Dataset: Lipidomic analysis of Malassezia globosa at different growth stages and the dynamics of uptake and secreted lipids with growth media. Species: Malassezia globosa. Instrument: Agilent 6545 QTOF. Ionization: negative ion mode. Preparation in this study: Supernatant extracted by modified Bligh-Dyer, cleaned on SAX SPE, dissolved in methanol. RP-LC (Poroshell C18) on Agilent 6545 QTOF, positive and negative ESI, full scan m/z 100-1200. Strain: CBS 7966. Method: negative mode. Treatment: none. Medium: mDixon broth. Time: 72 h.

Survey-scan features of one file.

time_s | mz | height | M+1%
440 | 764.461 | 1.1e3 | -
440 | 306.253 | 1.1e3 | -
440 | 253.218 | 1.1e3 | -
440 | 793.474 | 1.1e3 | -
440 | 472.312 | 1.1e3 | -
440 | 989.698 | 1.1e3 | -
440 | 500.268 | 1.1e3 | -
440 | 410.329 | 1.1e3 | -
440 | 235.024 | 1.1e3 | -
440 | 404.251 | 1.0e3 | -
440 | 461.310 | 9.6e2 | -
440 | 501.269 | 9.4e2 | -
440 | 431.299 | 9.1e2 | -
440 | 443.301 | 2.3e3 | 37
440 | 303.201 | 2.1e3 | 26
440 | 653.487 | 2.0e3 | 39
440 | 746.615 | 1.9e3 | -
440 | 239.096 | 1.9e3 | -
440 | 360.243 | 1.6e3 | -
440 | 115.921 | 1.5e3 | -
440 | 174.024 | 1.5e3 | -
440 | 435.295 | 1.5e3 | -
440 | 471.292 | 1.4e3 | -
440 | 342.251 | 1.4e3 | -
440 | 189.023 | 1.3e3 | -
440 | 384.248 | 1.2e3 | -
440 | 149.005 | 1.2e3 | -
440 | 218.929 | 1.2e3 | -
440 | 471.383 | 1.1e3 | -
440 | 104.001 | 1.1e3 | -
440 | 233.008 | 1.1e3 | -
440 | 326.240 | 1.0e3 | -
440 | 164.984 | 9.9e2 | -
440 | 849.738 | 9.6e2 | -
440 | 391.211 | 9.3e2 | -
440 | 236.106 | 9.2e2 | -
441 | 313.167 | 2.1e3 | -
441 | 104.021 | 1.8e3 | -
441 | 481.334 | 1.7e3 | 47
441 | 338.210 | 1.6e3 | -
441 | 681.531 | 1.6e3 | 46
441 | 421.279 | 1.5e3 | -
441 | 638.469 | 9.1e2 | -
441 | 441.254 | 1.8e3 | -
441 | 341.197 | 1.6e3 | -
441 | 217.035 | 1.2e3 | -
441 | 471.316 | 1.2e3 | -
441 | 407.187 | 9.5e2 | -
441 | 474.313 | 9.4e2 | -
441 | 489.279 | 1.6e3 | -
442 | 313.218 | 1.8e3 | -
442 | 301.218 | 1.1e3 | -
442 | 299.027 | 1.2e3 | -
442 | 221.155 | 1.1e3 | -
442 | 725.644 | 9.7e2 | -
443 | 281.250 | 1.8e3 | -
443 | 165.041 | 1.7e3 | -
443 | 416.325 | 1.2e3 | -
443 | 297.049 | 1.0e3 | -
444 | 255.264 | 1.0e3 | -
444 | 116.025 | 1.1e3 | -
445 | 159.021 | 9.7e2 | -
445 | 182.988 | 1.9e3 | -
445 | 174.007 | 1.6e3 | -
446 | 134.894 | 9.7e2 | -
446 | 129.021 | 1.5e3 | -
446 | 186.006 | 1.3e3 | -
446 | 443.245 | 9.5e2 | -
447 | 130.000 | 1.9e3 | -
447 | 175.021 | 1.3e3 | -
447 | 249.021 | 1.5e3 | -
447 | 248.025 | 1.3e3 | -
447 | 128.998 | 9.4e2 | -
448 | 514.325 | 1.8e3 | -
448 | 136.862 | 1.5e3 | -
448 | 232.012 | 1.3e3 | -
448 | 233.009 | 2.2e3 | -
448 | 113.003 | 1.1e3 | -
448 | 176.020 | 9.3e2 | -
449 | 187.004 | 1.9e3 | -
449 | 201.023 | 1.5e3 | -
449 | 170.833 | 1.9e3 | -
449 | 515.322 | 2.2e3 | -
449 | 982.990 | 2.0e3 | 29
450 | 689.538 | 2.2e3 | 38
450 | 469.262 | 1.3e3 | -
451 | 119.025 | 1.0e3 | -
451 | 282.285 | 1.3e3 | -
451 | 456.265 | 1.1e3 | -
451 | 224.029 | 9.5e2 | -
452 | 395.264 | 1.4e3 | -
452 | 149.009 | 9.9e2 | -
452 | 337.206 | 1.8e3 | -
452 | 309.174 | 1.3e3 | -
452 | 410.329 | 1.2e3 | -
452 | 381.175 | 1.1e3 | -
452 | 221.155 | 1.0e3 | -
452 | 409.279 | 2.0e3 | 41
452 | 484.277 | 1.9e3 | -
452 | 109.041 | 1.6e3 | -
452 | 415.269 | 1.2e3 | -
452 | 414.266 | 9.5e2 | -
452 | 463.327 | 9.2e2 | -
452 | 275.169 | 9.1e2 | -
453 | 265.148 | 2.1e3 | -
453 | 105.017 | 2.1e3 | -
453 | 349.237 | 2.0e3 | 33
453 | 314.080 | 1.9e3 | -
453 | 412.258 | 1.8e3 | -
453 | 421.228 | 1.7e3 | -
453 | 139.007 | 1.5e3 | -
453 | 439.273 | 1.4e3 | -
453 | 677.518 | 1.4e3 | 52
453 | 649.505 | 1.3e3 | 46
453 | 489.279 | 1.3e3 | -
453 | 465.342 | 1.2e3 | -
453 | 635.509 | 1.1e3 | -
453 | 368.269 | 1.0e3 | -
453 | 241.145 | 1.0e3 | -
453 | 669.582 | 9.5e2 | -
453 | 327.255 | 2.0e3 | 34
453 | 451.294 | 1.9e3 | -
453 | 297.154 | 1.7e3 | -
453 | 315.077 | 1.3e3 | -
453 | 399.257 | 1.3e3 | -
453 | 299.027 | 1.2e3 | -
453 | 415.322 | 1.1e3 | -
453 | 449.311 | 9.3e2 | -
453 | 279.235 | 9.2e2 | -
453 | 485.274 | 1.9e3 | 34
453 | 313.219 | 1.2e3 | -
453 | 443.300 | 1.0e3 | -
453 | 384.252 | 9.5e2 | -
453 | 461.331 | 9.4e2 | -
454 | 297.048 | 1.1e3 | -
454 | 416.325 | 1.2e3 | -
454 | 565.381 | 1.1e3 | -
454 | 373.046 | 1.1e3 | -
455 | 468.265 | 1.3e3 | -
455 | 457.262 | 1.3e3 | -
457 | 768.156 | 1.5e3 | -
457 | 767.160 | 1.5e3 | -
457 | 750.165 | 1.4e3 | -
457 | 247.023 | 1.1e3 | -
457 | 681.158 | 9.5e2 | 68
457 | 722.153 | 1.9e3 | -
457 | 219.029 | 1.4e3 | -
457 | 235.023 | 1.2e3 | -
457 | 635.151 | 1.2e3 | -
458 | 769.156 | 1.3e3 | -
458 | 766.159 | 1.0e3 | -
459 | 245.029 | 1.0e3 | -
459 | 177.016 | 9.2e2 | -
460 | 134.895 | 1.1e3 | -
460 | 207.012 | 1.2e3 | -
460 | 168.836 | 1.5e3 | -
461 | 104.997 | 1.2e3 | -
461 | 247.025 | 1.2e3 | -
462 | 441.266 | 1.4e3 | -
462 | 457.262 | 9.3e2 | -
462 | 443.265 | 9.2e2 | -
462 | 174.023 | 1.3e3 | -
462 | 484.277 | 1.1e3 | -
462 | 221.024 | 1.0e3 | -
463 | 206.015 | 1.3e3 | -
463 | 468.265 | 1.2e3 | -
463 | 469.261 | 9.7e2 | -
463 | 159.022 | 9.8e2 | -
463 | 485.275 | 1.1e3 | -
464 | 235.023 | 1.0e3 | -
464 | 149.005 | 1.1e3 | -
465 | 247.024 | 1.4e3 | -
465 | 246.027 | 1.3e3 | -
465 | 234.026 | 1.2e3 | -
466 | 689.539 | 1.6e3 | -
467 | 128.998 | 1.0e3 | -
467 | 176.020 | 9.6e2 | -
467 | 269.250 | 1.8e3 | -
467 | 202.999 | 9.3e2 | -
467 | 190.019 | 1.5e3 | -
467 | 690.541 | 1.1e3 | -
467 | 221.023 | 9.7e2 | -
467 | 119.025 | 9.4e2 | -
469 | 170.833 | 1.9e3 | -
469 | 159.022 | 1.0e3 | -
469 | 516.324 | 9.3e2 | -
470 | 175.021 | 1.9e3 | -
470 | 514.326 | 1.7e3 | -
470 | 457.300 | 1.4e3 | -
470 | 499.309 | 9.5e2 | -
471 | 725.644 | 1.4e3 | -
471 | 218.928 | 1.2e3 | -
472 | 747.620 | 1.3e3 | -
472 | 160.011 | 1.0e3 | -
473 | 813.599 | 1.1e3 | -
473 | 207.009 | 1.0e3 | -
473 | 128.001 | 9.6e2 | -
473 | 245.029 | 9.5e2 | -
473 | 1036.991 | 9.2e2 | -
474 | 112.007 | 1.5e3 | -
